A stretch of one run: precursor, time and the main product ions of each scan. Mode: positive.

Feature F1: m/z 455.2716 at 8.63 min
|m/z|intensidad|
|:-:|:-:|
|385.201|0.04|
|391.263|0.10|
|409.293|0.06|
|419.260|0.15|
|420.258|0.06|
|435.284|0.16|
|436.275|0.07|
|437.230|1.00|
|438.235|0.29|
|439.270|0.07|

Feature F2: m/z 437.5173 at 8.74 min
|m/z|intensidad|
|:-:|:-:|
|219.110|0.18|
|267.062|0.11|
|269.191|0.13|
|303.061|1.00|
|369.169|0.16|
|393.246|0.18|
|402.289|0.18|
|419.256|0.36|
|420.140|0.12|
|421.196|0.46|

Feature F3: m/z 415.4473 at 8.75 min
|m/z|intensidad|
|:-:|:-:|
|119.093|1.00|
|120.115|0.06|
|127.045|0.08|
|133.085|0.17|
|151.116|0.04|
|247.034|0.10|
|277.042|0.11|
|295.048|0.30|
|397.163|0.19|
|398.252|0.03|

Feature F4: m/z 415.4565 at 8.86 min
|m/z|intensidad|
|:-:|:-:|
|119.093|1.00|
|127.059|0.14|
|133.045|0.14|
|247.004|0.09|
|277.068|0.24|
|279.118|0.11|
|295.029|0.37|
|396.176|0.20|
|397.127|0.33|
|397.347|0.07|

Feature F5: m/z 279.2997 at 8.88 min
|m/z|intensidad|
|:-:|:-:|
|109.150|0.18|
|127.114|1.00|
|133.058|0.15|
|135.115|0.53|
|137.142|0.17|
|153.109|0.36|
|163.124|0.18|
|233.223|0.26|
|243.149|0.17|
|261.184|0.96|

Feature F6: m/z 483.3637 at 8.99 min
|m/z|intensidad|
|:-:|:-:|
|163.115|0.35|
|304.101|0.20|
|305.072|0.95|
|333.162|0.53|
|351.096|0.19|
|395.182|0.21|
|403.236|1.00|
|404.256|0.28|
|413.143|0.54|
|465.247|0.43|

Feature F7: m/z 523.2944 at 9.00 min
|m/z|intensidad|
|:-:|:-:|
|288.911|0.03|
|395.193|0.04|
|402.127|0.02|
|461.168|0.02|
|465.171|0.03|
|479.099|0.02|
|504.207|0.24|
|505.190|1.00|
|506.193|0.21|
|507.275|0.05|

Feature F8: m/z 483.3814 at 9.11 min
|m/z|intensidad|
|:-:|:-:|
|163.162|0.35|
|304.106|0.22|
|305.081|0.75|
|333.140|0.57|
|395.189|0.22|
|403.234|1.00|
|404.241|0.23|
|412.167|0.25|
|413.157|0.49|
|465.221|0.39|

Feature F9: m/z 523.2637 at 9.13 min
|m/z|intensidad|
|:-:|:-:|
|363.125|0.59|
|377.122|0.44|
|391.151|0.70|
|437.132|0.33|
|478.949|0.26|
|503.307|0.25|
|504.171|0.41|
|505.227|1.00|
|506.246|0.87|
|507.284|0.24|

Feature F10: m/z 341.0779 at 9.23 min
|m/z|intensidad|
|:-:|:-:|
|137.136|0.05|
|155.098|0.18|
|184.235|0.04|
|186.215|1.00|
|187.167|0.05|
|198.116|0.04|
|200.163|0.47|
|277.236|0.07|
|321.154|0.06|
|329.994|0.04|

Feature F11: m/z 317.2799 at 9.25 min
|m/z|intensidad|
|:-:|:-:|
|106.124|0.38|
|255.154|0.19|
|278.146|0.20|
|281.132|0.22|
|296.201|0.36|
|296.999|0.24|
|297.204|0.19|
|298.268|0.24|
|299.135|1.00|
|314.392|0.25|

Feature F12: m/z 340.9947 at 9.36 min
|m/z|intensidad|
|:-:|:-:|
|155.199|1.00|
|156.100|0.07|
|184.148|0.07|
|186.210|0.62|
|187.017|0.09|
|200.154|0.42|
|317.929|0.06|
|321.247|0.15|
|322.204|0.15|
|323.216|0.08|

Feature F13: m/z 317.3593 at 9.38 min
|m/z|intensidad|
|:-:|:-:|
|106.061|0.20|
|198.084|0.16|
|257.186|0.16|
|271.233|0.12|
|287.304|0.12|
|294.834|0.19|
|297.244|0.52|
|298.268|0.46|
|299.142|1.00|
|300.189|0.22|

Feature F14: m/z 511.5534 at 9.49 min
|m/z|intensidad|
|:-:|:-:|
|225.057|0.24|
|265.082|0.43|
|267.170|0.43|
|319.141|0.39|
|319.337|0.21|
|389.252|1.00|
|407.271|0.46|
|408.280|0.19|
|493.219|0.25|
|495.205|0.23|

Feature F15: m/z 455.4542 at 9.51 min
|m/z|intensidad|
|:-:|:-:|
|201.160|0.14|
|277.076|0.50|
|323.110|0.34|
|375.160|0.16|
|385.202|0.28|
|419.187|0.34|
|421.223|0.18|
|437.216|1.00|
|438.266|0.30|
|439.163|0.18|

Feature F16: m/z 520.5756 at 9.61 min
|m/z|intensidad|
|:-:|:-:|
|184.063|1.00|
|185.047|0.06|
|502.294|0.87|
|503.291|0.28|
|504.331|0.04|

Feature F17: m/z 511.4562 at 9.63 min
|m/z|intensidad|
|:-:|:-:|
|265.100|0.86|
|293.134|0.48|
|407.280|1.00|
|408.269|0.46|
|467.210|0.55|
|468.232|0.43|
|475.257|0.50|
|493.170|0.92|
|494.173|0.45|
|495.298|0.76|

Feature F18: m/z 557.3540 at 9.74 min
|m/z|intensidad|
|:-:|:-:|
|401.318|0.15|
|423.354|0.14|
|445.346|0.15|
|459.334|0.15|
|503.471|0.20|
|521.405|0.95|
|522.389|0.26|
|539.393|1.00|
|540.367|0.29|
|555.197|0.34|

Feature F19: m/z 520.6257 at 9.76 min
|m/z|intensidad|
|:-:|:-:|
|184.044|0.40|
|315.172|0.05|
|356.316|0.06|
|365.083|0.13|
|431.264|0.13|
|432.258|0.08|
|502.303|1.00|
|503.259|0.25|
|503.413|0.04|
|504.264|0.05|

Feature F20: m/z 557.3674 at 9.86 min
|m/z|intensidad|
|:-:|:-:|
|277.977|0.08|
|371.282|0.09|
|416.149|0.17|
|499.355|0.09|
|512.263|0.13|
|538.240|0.21|
|539.237|0.26|
|540.335|0.34|
|541.367|0.08|
|555.233|1.00|

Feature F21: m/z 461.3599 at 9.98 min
|m/z|intensidad|
|:-:|:-:|
|255.119|0.30|
|305.111|1.00|
|306.079|0.13|
|423.324|0.13|
|424.288|0.09|
|425.225|0.09|
|442.340|0.18|
|443.334|0.20|
|444.323|0.16|
|445.223|0.45|

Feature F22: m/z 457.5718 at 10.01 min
|m/z|intensidad|
|:-:|:-:|
|202.089|0.14|
|398.339|0.52|
|399.323|0.14|
|421.167|0.27|
|423.357|0.28|
|438.258|0.52|
|439.246|1.00|
|440.371|0.25|
|441.090|0.20|
|441.302|0.37|

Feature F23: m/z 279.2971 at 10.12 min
|m/z|intensidad|
|:-:|:-:|
|135.128|0.11|
|149.072|0.12|
|173.125|0.09|
|177.121|0.14|
|179.071|0.39|
|235.109|1.00|
|236.140|0.13|
|243.129|0.19|
|259.113|0.12|
|261.231|0.23|

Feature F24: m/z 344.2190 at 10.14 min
|m/z|intensidad|
|:-:|:-:|
|102.079|0.43|
|120.090|1.00|
|186.191|0.62|
|240.178|0.35|
|244.941|0.14|
|298.225|0.16|
|300.299|0.71|
|301.293|0.14|
|324.199|0.12|
|342.417|0.12|

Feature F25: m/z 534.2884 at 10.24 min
|m/z|intensidad|
|:-:|:-:|
|198.044|0.12|
|337.264|0.04|
|515.255|0.04|
|516.301|1.00|
|517.249|0.22|

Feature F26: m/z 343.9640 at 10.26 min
|m/z|intensidad|
|:-:|:-:|
|100.100|0.64|
|120.103|0.15|
|186.230|1.00|
|187.168|0.13|
|202.187|0.24|
|240.169|0.19|
|244.961|0.09|
|283.193|0.14|
|324.296|0.10|
|325.189|0.11|

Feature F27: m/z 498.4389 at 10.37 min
|m/z|intensidad|
|:-:|:-:|
|236.137|0.10|
|237.161|0.02|
|480.359|1.00|
|481.354|0.29|
|482.370|0.03|

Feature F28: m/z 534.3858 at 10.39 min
|m/z|intensidad|
|:-:|:-:|
|489.150|0.14|
|492.221|0.09|
|499.093|0.08|
|515.217|0.17|
|515.450|0.10|
|516.285|1.00|
|516.983|0.12|
|517.286|0.35|
|518.208|0.09|
|525.271|0.08|

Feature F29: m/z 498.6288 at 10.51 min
|m/z|intensidad|
|:-:|:-:|
|236.190|0.08|
|337.135|0.13|
|412.304|0.03|
|417.183|0.04|
|420.164|0.05|
|454.304|0.06|
|479.235|0.19|
|480.317|1.00|
|481.370|0.41|
|482.266|0.12|

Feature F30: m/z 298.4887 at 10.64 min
|m/z|intensidad|
|:-:|:-:|
|163.083|0.08|
|184.053|0.06|
|191.804|0.08|
|261.224|0.11|
|268.741|0.07|
|277.262|0.12|
|278.153|0.12|
|279.141|1.00|
|280.224|0.14|
|282.195|0.07|

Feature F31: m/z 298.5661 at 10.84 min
|m/z|intensidad|
|:-:|:-:|
|163.084|0.17|
|166.897|0.24|
|183.120|0.68|
|184.068|0.22|
|195.022|0.13|
|253.209|0.19|
|278.841|0.22|
|279.077|1.00|
|279.268|0.37|
|279.934|0.21|

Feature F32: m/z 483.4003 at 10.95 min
|m/z|intensidad|
|:-:|:-:|
|139.116|0.21|
|217.109|1.00|
|233.136|0.26|
|251.068|0.45|
|277.200|0.29|
|353.099|0.54|
|359.156|0.24|
|371.176|0.63|
|465.290|0.43|
|466.288|0.24|

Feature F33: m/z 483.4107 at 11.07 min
|m/z|intensidad|
|:-:|:-:|
|217.096|0.27|
|251.146|0.09|
|353.131|0.12|
|355.135|0.09|
|365.221|0.07|
|371.142|0.15|
|464.120|0.08|
|465.307|1.00|
|466.319|0.33|
|467.255|0.17|

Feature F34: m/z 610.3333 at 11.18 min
|m/z|intensidad|
|:-:|:-:|
|480.364|0.45|
|481.353|0.16|
|483.385|0.05|
|498.353|1.00|
|499.355|0.31|
|581.286|0.04|
|591.191|0.16|
|592.357|0.06|
|593.332|0.12|
|594.232|0.04|

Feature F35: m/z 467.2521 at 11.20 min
|m/z|intensidad|
|:-:|:-:|
|242.960|0.27|
|283.138|0.75|
|311.077|0.23|
|325.241|0.24|
|355.004|0.52|
|407.226|0.25|
|447.215|0.17|
|449.248|1.00|
|450.270|0.48|
|451.266|0.96|

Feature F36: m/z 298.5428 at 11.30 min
|m/z|intensidad|
|:-:|:-:|
|181.209|0.15|
|183.084|0.19|
|233.223|0.30|
|251.168|0.45|
|252.083|0.16|
|256.954|0.22|
|261.131|0.23|
|279.208|1.00|
|280.090|0.22|
|281.164|0.29|

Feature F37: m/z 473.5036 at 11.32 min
|m/z|intensidad|
|:-:|:-:|
|350.121|0.60|
|392.075|0.57|
|408.747|0.23|
|415.301|0.37|
|437.320|0.37|
|453.279|0.24|
|454.325|0.29|
|455.332|1.00|
|456.309|0.69|
|457.299|0.34|

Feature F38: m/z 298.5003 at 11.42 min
|m/z|intensidad|
|:-:|:-:|
|179.045|1.00|
|187.053|0.91|
|203.053|0.86|
|204.981|0.74|
|250.112|0.72|
|252.148|0.73|
|261.168|0.90|
|263.086|0.73|
|268.305|0.71|
|281.166|0.98|

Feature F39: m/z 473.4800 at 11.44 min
|m/z|intensidad|
|:-:|:-:|
|309.069|0.28|
|377.272|0.32|
|391.079|0.59|
|407.947|0.21|
|425.980|0.35|
|427.042|0.22|
|454.357|0.67|
|455.251|1.00|
|456.386|0.65|
|457.246|0.52|

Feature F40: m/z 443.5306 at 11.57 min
|m/z|intensidad|
|:-:|:-:|
|325.283|0.24|
|363.187|0.19|
|385.263|0.35|
|405.285|0.23|
|407.261|0.60|
|408.322|0.23|
|423.388|0.24|
|424.314|0.30|
|425.302|1.00|
|426.288|0.65|

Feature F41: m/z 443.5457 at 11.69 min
|m/z|intensidad|
|:-:|:-:|
|261.121|0.52|
|279.122|0.21|
|311.222|0.25|
|325.346|0.18|
|383.218|0.14|
|407.297|0.22|
|423.338|0.51|
|424.326|0.20|
|425.293|1.00|
|426.274|0.32|

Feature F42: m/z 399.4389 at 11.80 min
|m/z|intensidad|
|:-:|:-:|
|217.124|0.45|
|299.182|0.45|
|311.031|0.21|
|311.343|1.00|
|336.774|0.22|
|352.259|0.43|
|379.189|0.51|
|380.281|0.51|
|381.192|0.88|
|382.404|0.24|

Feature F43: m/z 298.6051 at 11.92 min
|m/z|intensidad|
|:-:|:-:|
|121.135|0.44|
|187.022|0.34|
|199.084|0.29|
|241.990|0.43|
|256.897|0.32|
|265.178|0.53|
|271.053|0.30|
|280.202|0.49|
|290.053|1.00|
|295.241|0.66|

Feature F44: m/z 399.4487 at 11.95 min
|m/z|intensidad|
|:-:|:-:|
|127.005|0.24|
|147.055|0.24|
|149.132|0.34|
|296.054|0.34|
|299.163|0.39|
|311.237|0.49|
|379.243|0.30|
|380.168|0.53|
|380.394|0.25|
|381.247|1.00|

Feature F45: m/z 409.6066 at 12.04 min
|m/z|intensidad|
|:-:|:-:|
|163.138|0.15|
|227.133|0.24|
|285.156|0.26|
|299.149|0.54|
|321.155|0.15|
|325.175|0.20|
|339.205|0.51|
|373.263|0.24|
|391.252|1.00|
|392.211|0.21|

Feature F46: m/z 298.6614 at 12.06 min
|m/z|intensidad|
|:-:|:-:|
|162.147|0.55|
|167.022|0.85|
|201.172|0.71|
|203.241|0.71|
|235.147|0.41|
|254.193|1.00|
|255.256|0.72|
|257.209|0.59|
|278.928|0.44|
|279.211|0.86|

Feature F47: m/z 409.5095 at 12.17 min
|m/z|intensidad|
|:-:|:-:|
|227.120|0.24|
|245.138|0.25|
|285.140|0.41|
|299.172|0.46|
|321.161|0.24|
|339.188|0.46|
|373.237|0.22|
|391.246|1.00|
|392.276|0.28|
|393.318|0.21|

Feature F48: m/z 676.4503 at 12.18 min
|m/z|intensidad|
|:-:|:-:|
|217.990|0.25|
|336.138|0.93|
|337.163|0.18|
|350.193|0.78|
|449.254|0.26|
|463.199|0.35|
|481.229|0.34|
|549.276|0.41|
|563.259|1.00|
|564.292|0.35|

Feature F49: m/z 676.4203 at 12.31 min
|m/z|intensidad|
|:-:|:-:|
|236.068|0.65|
|336.155|0.52|
|350.128|0.54|
|481.209|0.90|
|549.193|0.59|
|563.274|0.98|
|656.362|0.92|
|657.322|0.83|
|658.502|1.00|
|659.352|0.98|

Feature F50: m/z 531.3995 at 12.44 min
|m/z|intensidad|
|:-:|:-:|
|220.140|0.10|
|235.119|0.30|
|243.012|0.10|
|307.084|0.27|
|397.124|0.09|
|411.124|0.39|
|495.329|1.00|
|496.281|0.15|
|512.267|0.15|
|513.221|0.14|

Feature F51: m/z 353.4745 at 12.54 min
|m/z|intensidad|
|:-:|:-:|
|119.053|0.29|
|172.119|0.21|
|202.022|0.18|
|225.004|0.55|
|235.178|0.30|
|251.036|0.21|
|305.217|0.21|
|318.688|0.30|
|334.171|1.00|
|337.209|0.22|

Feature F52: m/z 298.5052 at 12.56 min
|m/z|intensidad|
|:-:|:-:|
|126.115|0.48|
|168.901|0.76|
|199.072|0.28|
|209.202|0.45|
|261.287|0.29|
|265.147|0.38|
|279.079|0.71|
|279.342|0.30|
|280.160|1.00|
|281.298|0.31|

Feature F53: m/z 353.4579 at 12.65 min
|m/z|intensidad|
|:-:|:-:|
|226.233|0.15|
|308.294|0.15|
|316.341|0.13|
|324.296|0.32|
|333.304|0.13|
|334.215|1.00|
|334.380|0.33|
|335.096|0.21|
|335.293|0.28|
|337.153|0.09|

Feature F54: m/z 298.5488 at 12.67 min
|m/z|intensidad|
|:-:|:-:|
|228.271|0.36|
|240.241|0.40|
|240.960|0.45|
|242.146|0.31|
|255.078|0.24|
|262.834|0.28|
|268.328|0.90|
|278.091|0.29|
|278.258|0.24|
|279.218|1.00|

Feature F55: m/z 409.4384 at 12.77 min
|m/z|intensidad|
|:-:|:-:|
|171.069|0.17|
|211.079|0.15|
|229.126|1.00|
|230.140|0.17|
|267.149|0.29|
|283.175|0.17|
|321.151|0.14|
|339.172|0.31|
|391.264|0.61|
|392.283|0.16|

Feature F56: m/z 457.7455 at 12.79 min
|m/z|intensidad|
|:-:|:-:|
|212.217|0.23|
|213.229|0.03|
|366.401|1.00|
|367.452|0.22|
|438.363|0.02|

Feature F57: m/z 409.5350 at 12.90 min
|m/z|intensidad|
|:-:|:-:|
|227.127|0.19|
|249.123|0.13|
|265.149|0.18|
|267.154|0.60|
|283.169|0.26|
|284.135|1.00|
|285.140|0.73|
|286.170|0.14|
|351.217|0.17|
|391.264|0.40|

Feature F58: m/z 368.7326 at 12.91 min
|m/z|intensidad|
|:-:|:-:|
|131.022|0.32|
|229.102|0.37|
|257.241|0.39|
|293.147|0.41|
|296.209|0.26|
|302.709|0.28|
|309.084|0.41|
|324.317|1.00|
|324.805|0.28|
|349.397|0.27|

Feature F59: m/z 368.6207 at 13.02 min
|m/z|intensidad|
|:-:|:-:|
|119.147|0.12|
|165.115|0.11|
|173.057|0.13|
|191.037|0.11|
|282.002|0.15|
|299.241|0.12|
|324.351|1.00|
|349.216|0.13|
|350.367|0.25|
|351.098|0.11|

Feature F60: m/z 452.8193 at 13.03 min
|m/z|intensidad|
|:-:|:-:|
|295.133|0.10|
|309.122|0.39|
|312.385|1.00|
|313.370|0.19|
|325.145|0.25|
|410.227|0.09|
|411.196|0.43|
|413.192|0.27|
|431.435|0.07|
|432.254|0.09|

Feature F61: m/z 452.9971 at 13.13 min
|m/z|intensidad|
|:-:|:-:|
|309.137|0.38|
|310.354|0.11|
|312.359|1.00|
|313.369|0.27|
|325.109|0.14|
|411.147|0.23|
|412.954|0.11|
|413.264|0.23|
|431.915|0.10|
|433.213|0.14|

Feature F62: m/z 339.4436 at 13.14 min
|m/z|intensidad|
|:-:|:-:|
|121.142|0.06|
|135.088|0.07|
|149.056|0.06|
|199.203|0.08|
|213.097|0.07|
|219.094|0.07|
|255.205|0.15|
|303.318|0.49|
|321.223|1.00|
|322.164|0.06|

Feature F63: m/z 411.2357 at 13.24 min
|m/z|intensidad|
|:-:|:-:|
|173.056|0.06|
|175.087|0.08|
|191.059|0.28|
|231.082|0.05|
|267.139|0.15|
|309.197|0.09|
|323.176|0.05|
|391.177|0.07|
|393.311|1.00|
|394.271|0.25|

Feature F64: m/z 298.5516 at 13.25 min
|m/z|intensidad|
|:-:|:-:|
|138.082|0.32|
|156.147|0.18|
|157.097|0.33|
|197.053|0.19|
|242.147|0.22|
|251.990|0.18|
|256.161|0.17|
|279.174|0.36|
|280.252|1.00|
|296.241|0.20|

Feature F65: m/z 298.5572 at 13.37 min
|m/z|intensidad|
|:-:|:-:|
|149.057|0.38|
|177.176|0.30|
|186.178|0.35|
|210.934|0.27|
|211.135|0.66|
|240.084|0.40|
|279.027|0.36|
|279.231|1.00|
|281.092|0.74|
|293.991|0.38|

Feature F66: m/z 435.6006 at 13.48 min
|m/z|intensidad|
|:-:|:-:|
|195.073|0.37|
|230.194|0.21|
|265.041|0.23|
|322.175|0.23|
|375.275|0.24|
|389.292|0.25|
|391.242|1.00|
|399.232|0.32|
|417.255|0.83|
|418.335|0.31|

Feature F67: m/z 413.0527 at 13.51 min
|m/z|intensidad|
|:-:|:-:|
|267.162|0.57|
|269.171|0.30|
|285.160|0.55|
|287.200|0.72|
|315.220|0.47|
|341.212|0.42|
|375.243|0.30|
|393.276|1.00|
|394.266|0.29|
|395.240|0.36|

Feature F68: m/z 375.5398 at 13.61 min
|m/z|intensidad|
|:-:|:-:|
|195.085|0.12|
|209.118|0.14|
|223.106|0.32|
|249.144|1.00|
|250.121|0.26|
|251.115|0.69|
|252.161|0.13|
|277.149|0.21|
|291.183|0.16|
|305.220|0.12|

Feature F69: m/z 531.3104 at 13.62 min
|m/z|intensidad|
|:-:|:-:|
|195.086|1.00|
|196.047|0.09|
|251.046|0.27|
|252.113|0.06|
|337.297|0.14|
|351.139|0.11|
|359.206|0.14|
|370.195|0.06|
|412.273|0.06|
|529.292|0.16|

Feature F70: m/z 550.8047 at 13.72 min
|m/z|intensidad|
|:-:|:-:|
|282.254|0.06|
|294.254|1.00|
|295.273|0.23|
|300.304|0.26|
|301.259|0.09|
|370.226|0.04|
|523.303|0.04|
|532.340|0.04|
|532.521|0.04|
|533.374|0.08|

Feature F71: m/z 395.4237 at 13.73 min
|m/z|intensidad|
|:-:|:-:|
|251.137|0.19|
|269.157|0.33|
|271.203|0.13|
|293.224|0.34|
|307.232|0.20|
|311.194|1.00|
|312.211|0.17|
|325.211|0.14|
|377.284|0.79|
|378.275|0.17|

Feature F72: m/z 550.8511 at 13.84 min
|m/z|intensidad|
|:-:|:-:|
|294.271|1.00|
|295.259|0.15|
|296.244|0.12|
|300.247|0.19|
|507.338|0.10|
|513.294|0.13|
|514.263|0.05|
|515.348|0.06|
|532.339|0.09|
|533.203|0.09|

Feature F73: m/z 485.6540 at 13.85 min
|m/z|intensidad|
|:-:|:-:|
|220.022|1.00|
|228.053|0.58|
|255.034|0.74|
|257.084|0.54|
|343.365|0.61|
|349.086|0.45|
|361.084|0.46|
|383.991|0.54|
|428.243|0.79|
|439.314|0.91|

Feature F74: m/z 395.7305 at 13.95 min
|m/z|intensidad|
|:-:|:-:|
|251.162|0.32|
|269.158|0.38|
|293.213|0.30|
|294.177|0.16|
|307.241|0.26|
|311.196|1.00|
|312.201|0.25|
|325.210|0.21|
|377.287|0.90|
|378.253|0.25|

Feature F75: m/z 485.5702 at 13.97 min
|m/z|intensidad|
|:-:|:-:|
|271.003|0.65|
|381.123|1.00|
|389.123|0.58|
|413.241|0.59|
|427.240|0.63|
|439.219|0.72|
|441.177|0.76|
|466.427|0.69|
|467.326|0.75|
|481.473|0.46|

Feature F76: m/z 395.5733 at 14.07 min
|m/z|intensidad|
|:-:|:-:|
|251.179|0.23|
|269.148|0.32|
|293.206|0.40|
|297.124|0.11|
|307.167|0.25|
|311.177|0.98|
|312.159|0.19|
|325.197|0.22|
|377.311|1.00|
|378.212|0.18|

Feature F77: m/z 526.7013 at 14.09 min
|m/z|intensidad|
|:-:|:-:|
|270.257|1.00|
|271.252|0.23|
|282.240|0.06|
|300.319|0.16|
|301.366|0.03|
|508.478|0.04|
|509.182|0.03|

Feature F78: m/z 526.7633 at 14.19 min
|m/z|intensidad|
|:-:|:-:|
|270.307|1.00|
|271.308|0.17|
|282.257|0.06|
|283.245|0.05|
|300.245|0.20|
|301.347|0.03|
|327.167|0.06|
|507.259|0.04|
|508.513|0.11|
|509.361|0.08|

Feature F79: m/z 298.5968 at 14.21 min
|m/z|intensidad|
|:-:|:-:|
|184.178|0.68|
|225.115|0.81|
|233.927|0.16|
|239.159|0.45|
|241.240|0.37|
|255.960|0.44|
|268.257|0.77|
|279.054|0.33|
|279.245|0.18|
|280.116|1.00|

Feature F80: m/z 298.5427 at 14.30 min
|m/z|intensidad|
|:-:|:-:|
|148.079|0.11|
|208.084|0.34|
|241.178|0.57|
|251.020|0.15|
|253.022|0.36|
|265.084|0.53|
|267.085|0.53|
|268.244|1.00|
|270.332|0.15|
|279.239|0.16|

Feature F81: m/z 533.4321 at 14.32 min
|m/z|intensidad|
|:-:|:-:|
|195.064|0.82|
|251.073|0.43|
|339.208|0.18|
|361.212|0.16|
|372.227|0.18|
|373.214|0.23|
|415.246|0.25|
|431.263|0.49|
|516.327|0.33|
|531.313|1.00|

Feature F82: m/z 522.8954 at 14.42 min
|m/z|intensidad|
|:-:|:-:|
|270.299|0.75|
|271.268|0.17|
|272.286|0.02|
|283.208|0.03|
|298.288|1.00|
|299.324|0.21|
|494.303|0.02|

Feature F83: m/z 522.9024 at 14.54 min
|m/z|intensidad|
|:-:|:-:|
|201.188|0.08|
|270.303|0.80|
|298.348|1.00|
|299.359|0.31|
|351.116|0.14|
|465.342|0.18|
|478.266|0.11|
|479.206|0.12|
|504.410|0.16|
|505.368|0.12|

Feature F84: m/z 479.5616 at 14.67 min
|m/z|intensidad|
|:-:|:-:|
|197.047|1.00|
|198.070|0.16|
|239.100|0.17|
|319.366|0.13|
|361.173|0.09|
|433.229|0.19|
|435.354|0.18|
|439.121|0.09|
|461.387|0.13|
|463.378|0.15|

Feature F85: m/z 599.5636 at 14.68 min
|m/z|intensidad|
|:-:|:-:|
|371.210|0.38|
|399.270|0.71|
|415.153|0.21|
|419.237|0.24|
|555.407|0.24|
|579.387|0.23|
|581.326|0.21|
|582.464|1.00|
|583.403|0.39|
|597.323|0.38|

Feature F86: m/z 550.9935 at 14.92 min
|m/z|intensidad|
|:-:|:-:|
|298.345|1.00|
|326.270|0.04|
|343.114|0.05|
|419.251|0.08|
|461.358|0.05|
|505.355|0.13|
|532.444|0.06|
|533.267|0.13|
|534.107|0.04|
|535.365|0.18|

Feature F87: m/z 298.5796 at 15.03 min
|m/z|intensidad|
|:-:|:-:|
|159.146|0.34|
|165.178|0.34|
|172.989|0.30|
|219.053|0.76|
|229.116|0.53|
|251.135|0.61|
|253.177|0.67|
|254.084|1.00|
|268.177|0.26|
|290.866|0.97|

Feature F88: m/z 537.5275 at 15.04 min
|m/z|intensidad|
|:-:|:-:|
|197.107|0.09|
|213.139|0.11|
|255.102|1.00|
|256.107|0.17|
|476.282|0.04|
|479.415|0.05|
|491.360|0.03|
|493.197|0.04|
|497.227|0.18|
|518.344|0.04|

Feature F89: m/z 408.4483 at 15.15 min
|m/z|intensidad|
|:-:|:-:|
|226.144|0.25|
|240.154|0.22|
|268.135|0.34|
|350.260|1.00|
|351.300|0.24|
|364.253|0.31|
|366.280|0.86|
|367.327|0.22|
|380.282|0.53|
|390.250|0.39|

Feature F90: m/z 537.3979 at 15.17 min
|m/z|intensidad|
|:-:|:-:|
|197.069|0.19|
|227.019|0.13|
|255.123|1.00|
|256.207|0.16|
|401.444|0.16|
|425.253|0.13|
|491.346|0.24|
|493.267|0.17|
|520.411|0.20|
|521.300|0.18|

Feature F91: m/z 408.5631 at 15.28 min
|m/z|intensidad|
|:-:|:-:|
|226.138|0.29|
|281.186|0.28|
|350.246|0.58|
|351.302|0.25|
|363.262|0.83|
|364.289|0.36|
|366.296|1.00|
|389.268|0.27|
|390.325|0.41|
|391.246|0.25|

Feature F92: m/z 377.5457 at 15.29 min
|m/z|intensidad|
|:-:|:-:|
|183.203|0.11|
|197.060|0.11|
|213.205|0.12|
|227.177|0.11|
|251.106|0.33|
|253.172|0.22|
|293.181|1.00|
|294.178|0.17|
|297.217|0.16|
|307.182|0.22|

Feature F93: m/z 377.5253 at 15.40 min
|m/z|intensidad|
|:-:|:-:|
|183.146|0.08|
|251.157|0.33|
|252.197|0.12|
|253.155|0.19|
|269.181|0.13|
|283.219|0.18|
|293.191|1.00|
|294.214|0.21|
|297.208|0.15|
|307.206|0.21|

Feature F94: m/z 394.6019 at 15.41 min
|m/z|intensidad|
|:-:|:-:|
|134.119|0.79|
|211.123|0.10|
|251.142|0.07|
|267.120|0.19|
|268.135|1.00|
|269.165|0.39|
|311.218|0.09|
|322.211|0.23|
|323.216|0.30|
|335.232|0.15|

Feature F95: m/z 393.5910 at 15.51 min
|m/z|intensidad|
|:-:|:-:|
|199.124|0.09|
|211.119|0.08|
|227.084|0.04|
|251.180|0.05|
|267.164|0.20|
|268.135|1.00|
|269.139|0.31|
|309.144|0.06|
|335.275|0.13|
|375.276|0.08|

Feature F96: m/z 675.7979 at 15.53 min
|m/z|intensidad|
|:-:|:-:|
|263.141|0.18|
|407.303|0.10|
|415.179|0.12|
|419.141|0.69|
|439.209|0.11|
|541.299|1.00|
|542.265|0.53|
|543.367|0.17|
|614.303|0.16|
|657.499|0.11|

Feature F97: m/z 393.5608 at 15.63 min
|m/z|intensidad|
|:-:|:-:|
|199.088|0.09|
|211.123|0.07|
|225.177|0.05|
|249.151|0.04|
|251.143|0.07|
|267.187|0.16|
|268.168|1.00|
|269.129|0.31|
|309.187|0.06|
|335.246|0.10|

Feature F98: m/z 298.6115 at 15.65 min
|m/z|intensidad|
|:-:|:-:|
|109.116|0.39|
|128.959|0.48|
|138.142|0.43|
|162.994|0.59|
|169.022|1.00|
|185.084|0.36|
|239.116|0.81|
|254.272|0.75|
|270.240|0.31|
|281.334|0.35|

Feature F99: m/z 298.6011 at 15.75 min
|m/z|intensidad|
|:-:|:-:|
|181.084|0.36|
|253.115|0.46|
|255.272|0.65|
|256.928|1.00|
|265.210|0.65|
|268.241|0.39|
|271.240|0.88|
|278.147|0.50|
|280.178|0.40|
|282.272|0.67|

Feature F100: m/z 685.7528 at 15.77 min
|m/z|intensidad|
|:-:|:-:|
|313.179|0.22|
|371.249|0.20|
|429.240|1.00|
|430.274|0.42|
|599.240|0.44|
|611.318|0.42|
|615.391|0.49|
|628.991|0.24|
|643.308|0.26|
|683.388|0.36|

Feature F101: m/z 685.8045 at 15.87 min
|m/z|intensidad|
|:-:|:-:|
|329.184|0.07|
|371.142|0.25|
|372.206|0.11|
|387.162|0.16|
|429.223|1.00|
|430.264|0.13|
|599.262|0.12|
|615.564|0.06|
|667.323|0.07|
|683.356|0.07|

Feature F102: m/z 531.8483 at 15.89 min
|m/z|intensidad|
|:-:|:-:|
|252.214|0.20|
|349.142|0.36|
|362.815|0.20|
|485.277|0.31|
|487.326|0.38|
|504.574|0.23|
|513.404|0.20|
|514.456|1.00|
|515.172|0.59|
|515.519|0.35|

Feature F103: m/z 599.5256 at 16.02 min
|m/z|intensidad|
|:-:|:-:|
|317.183|0.33|
|349.168|1.00|
|415.254|0.28|
|459.348|0.36|
|471.253|0.25|
|581.253|0.42|
|583.484|0.24|
|595.272|0.38|
|596.983|0.25|
|597.470|0.50|

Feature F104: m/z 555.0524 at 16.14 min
|m/z|intensidad|
|:-:|:-:|
|313.194|0.13|
|371.206|0.06|
|461.362|0.22|
|471.288|0.15|
|511.210|0.06|
|519.387|1.00|
|520.339|0.23|
|521.237|0.05|
|537.257|0.06|
|539.388|0.09|

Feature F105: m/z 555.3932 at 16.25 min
|m/z|intensidad|
|:-:|:-:|
|327.139|0.14|
|371.135|0.12|
|461.347|0.35|
|509.288|0.09|
|519.405|1.00|
|520.410|0.39|
|536.579|0.11|
|537.169|0.13|
|539.328|0.14|
|553.385|0.10|

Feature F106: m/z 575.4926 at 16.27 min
|m/z|intensidad|
|:-:|:-:|
|393.218|0.19|
|405.152|0.21|
|447.287|0.19|
|514.417|1.00|
|514.545|0.17|
|515.461|0.42|
|529.319|0.17|
|535.303|0.28|
|559.195|0.14|
|573.339|0.17|

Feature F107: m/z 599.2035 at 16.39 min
|m/z|intensidad|
|:-:|:-:|
|255.183|0.31|
|313.173|1.00|
|314.224|0.19|
|415.212|0.20|
|467.293|0.18|
|555.239|0.17|
|581.301|0.21|
|595.348|0.19|
|596.992|0.59|
|597.308|0.24|

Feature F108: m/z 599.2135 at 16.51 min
|m/z|intensidad|
|:-:|:-:|
|313.115|0.75|
|415.186|0.46|
|511.225|0.33|
|553.226|0.40|
|555.260|0.79|
|579.328|0.47|
|581.324|0.53|
|583.266|0.31|
|596.960|1.00|
|597.311|0.44|

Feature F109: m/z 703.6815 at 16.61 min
|m/z|intensidad|
|:-:|:-:|
|263.098|0.16|
|419.185|0.59|
|420.174|0.16|
|442.990|0.12|
|502.960|0.12|
|538.710|0.11|
|569.285|1.00|
|569.516|0.14|
|570.263|0.17|
|577.219|0.12|

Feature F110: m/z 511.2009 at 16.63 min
|m/z|intensidad|
|:-:|:-:|
|283.137|0.62|
|327.101|0.99|
|442.788|0.43|
|465.157|0.54|
|465.357|0.44|
|466.384|0.53|
|493.257|0.44|
|494.261|0.52|
|495.125|1.00|
|495.342|0.60|

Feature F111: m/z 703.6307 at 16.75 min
|m/z|intensidad|
|:-:|:-:|
|350.151|0.31|
|419.154|1.00|
|503.233|0.36|
|555.264|0.33|
|569.266|0.68|
|577.125|0.34|
|645.384|0.26|
|671.521|0.25|
|690.837|0.30|
|701.436|0.57|

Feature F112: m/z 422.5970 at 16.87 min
|m/z|intensidad|
|:-:|:-:|
|134.078|0.13|
|148.081|0.13|
|195.057|0.07|
|322.262|0.09|
|336.235|1.00|
|337.225|0.30|
|338.273|0.05|
|350.203|0.09|
|351.262|0.05|
|377.259|0.07|

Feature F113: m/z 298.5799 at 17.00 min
|m/z|intensidad|
|:-:|:-:|
|131.079|0.16|
|236.959|0.72|
|238.990|1.00|
|254.084|0.35|
|257.178|0.85|
|278.991|0.49|
|279.215|0.58|
|280.147|0.29|

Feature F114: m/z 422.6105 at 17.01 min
|m/z|intensidad|
|:-:|:-:|
|134.107|0.09|
|148.136|0.16|
|195.085|0.08|
|321.094|0.11|
|322.252|0.06|
|323.245|0.06|
|336.258|1.00|
|337.251|0.28|
|350.263|0.13|
|377.240|0.15|

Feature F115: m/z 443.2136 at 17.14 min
|m/z|intensidad|
|:-:|:-:|
|261.099|0.95|
|357.165|0.63|
|373.119|0.40|
|382.315|0.35|
|385.252|1.00|
|397.084|0.59|
|423.418|0.43|
|424.355|0.68|
|425.307|0.45|
|441.314|0.34|

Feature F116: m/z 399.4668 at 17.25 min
|m/z|intensidad|
|:-:|:-:|
|128.991|0.20|
|147.059|0.24|
|199.027|0.65|
|299.123|1.00|
|311.250|0.83|
|313.193|0.16|
|315.219|0.21|
|341.256|0.15|
|380.081|0.18|
|382.079|0.18|

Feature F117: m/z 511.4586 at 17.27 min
|m/z|intensidad|
|:-:|:-:|
|283.144|0.78|
|327.161|1.00|
|442.741|0.27|
|465.358|0.47|
|466.144|0.24|
|467.229|0.28|
|493.141|0.31|
|493.467|0.29|
|494.744|0.18|
|495.279|0.79|

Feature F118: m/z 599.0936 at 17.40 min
|m/z|intensidad|
|:-:|:-:|
|311.297|0.33|
|415.208|0.53|
|553.221|0.26|
|555.214|0.48|
|580.327|0.33|
|581.332|0.37|
|582.354|0.30|
|583.145|0.28|
|596.994|1.00|
|597.355|0.40|

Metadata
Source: Fungi
MS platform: amaZon X
Study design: Crude extracts of many fungal strains isolated from plant root endosphere were profiled by UPLC-ESI-MS/MS for chemotaxonomy. Each run is a different strain in pure culture.
Preparation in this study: Crude extracts of fungal strains in pure culture analysed by UPLC-ESI-MS/MS on an amaZon X ion trap.
Sample: method: UPLC-ESI-MS/MS, amaZon X; setting: root endosphere isolate; material: crude extract of pure fungal culture
Study: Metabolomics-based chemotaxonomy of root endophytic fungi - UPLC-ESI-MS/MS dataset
